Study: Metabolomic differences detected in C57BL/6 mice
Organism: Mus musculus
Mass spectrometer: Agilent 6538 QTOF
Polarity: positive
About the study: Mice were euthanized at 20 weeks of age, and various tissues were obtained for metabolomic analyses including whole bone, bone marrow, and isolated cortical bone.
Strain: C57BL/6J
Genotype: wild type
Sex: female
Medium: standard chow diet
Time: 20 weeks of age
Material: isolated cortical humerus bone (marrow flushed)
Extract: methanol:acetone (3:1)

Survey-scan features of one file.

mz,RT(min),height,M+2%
111.943,12.85,1.6e3,-
244.915,12.85,1.2e3,-
204.889,12.87,1.5e3,-
172.089,12.87,1.1e3,-
197.910,12.87,1.1e3,-
301.134,12.90,1.5e3,-
244.910,12.90,1.3e3,-
243.888,12.90,1.2e3,-
175.118,12.92,1.1e3,-
123.962,12.94,3.0e3,-
110.941,12.94,2.1e3,-
231.905,12.96,1.8e3,-
173.076,12.96,1.5e3,-
128.960,12.96,1.1e3,-
139.100,12.99,1.1e3,-
220.880,13.01,1.7e3,-
267.261,13.01,1.2e3,-
220.875,13.03,1.4e3,-
126.961,13.06,2.5e3,-
193.928,13.08,1.7e3,-
215.119,13.10,2.1e3,-
214.910,13.12,2.7e3,-
120.964,13.12,2.2e3,-
111.943,13.15,1.9e3,-
161.101,13.15,1.1e3,-
128.948,13.15,1.1e3,-
200.852,13.19,1.1e3,-
120.078,13.19,1.1e3,-
172.856,13.19,1.1e3,-
116.106,13.21,1.2e3,-
289.119,13.24,1.4e3,-
160.176,13.24,1.2e3,-
217.103,13.26,3.6e3,-
1221.976,13.28,1.6e3,-
126.961,13.31,1.9e3,-
139.100,13.31,1.3e3,-
158.972,13.33,1.2e3,-
126.124,13.37,1.5e3,-
238.863,13.37,1.1e3,-
120.964,13.40,2.9e3,-
111.940,13.40,2.4e3,-
285.276,13.42,2.2e3,-
110.941,13.42,2.0e3,-
324.886,13.42,1.1e3,-
217.097,13.46,4.1e3,-
193.923,13.49,1.9e3,-
245.095,13.49,1.7e3,-
161.106,13.49,1.4e3,-
243.936,13.49,1.3e3,-
141.957,13.53,2.9e3,-
120.968,13.53,2.8e3,-
301.134,13.53,1.8e3,-
237.869,13.53,1.3e3,-
285.271,13.56,1.8e3,-
158.959,13.56,1.3e3,-
328.860,13.58,1.2e3,-
291.187,13.58,1.1e3,-
213.886,13.60,1.2e3,-
137.106,13.62,2.9e3,-
105.068,13.62,1.5e3,-
148.110,13.67,1.8e3,-
133.072,13.67,1.1e3,-
149.021,13.69,1.3e3,-
126.965,13.74,1.9e3,-
197.910,13.74,1.5e3,-
297.164,13.74,1.4e3,-
175.118,13.78,1.2e3,-
269.129,13.78,1.1e3,-
217.097,13.80,4.4e3,-
107.965,13.83,6.0e3,-
305.154,13.83,1.4e3,-
121.086,13.83,1.3e3,-
162.916,13.85,1.7e3,-
104.104,13.87,1.4e3,-
161.977,13.92,1.4e3,-
241.877,13.92,1.3e3,-
226.948,13.96,1.9e3,-
262.918,13.96,1.4e3,-
173.076,13.99,1.2e3,-
120.078,13.99,1.1e3,-
138.994,13.99,1.1e3,-
142.974,14.01,3.2e3,-
239.234,14.01,1.4e3,-
267.113,14.01,1.3e3,-
198.125,14.01,1.1e3,-
114.951,14.03,1.7e3,-
126.957,14.03,1.6e3,-
220.927,14.03,1.4e3,-
116.973,14.03,1.3e3,-
132.899,14.03,1.1e3,-
120.968,14.05,2.6e3,-
141.953,14.08,2.5e3,-
109.099,14.08,1.3e3,-
143.991,14.10,1.9e3,-
160.176,14.10,1.2e3,-
148.110,14.15,1.2e3,-
177.955,14.15,1.2e3,-
324.886,14.17,1.1e3,-
120.964,14.19,3.0e3,-
245.095,14.19,1.3e3,-
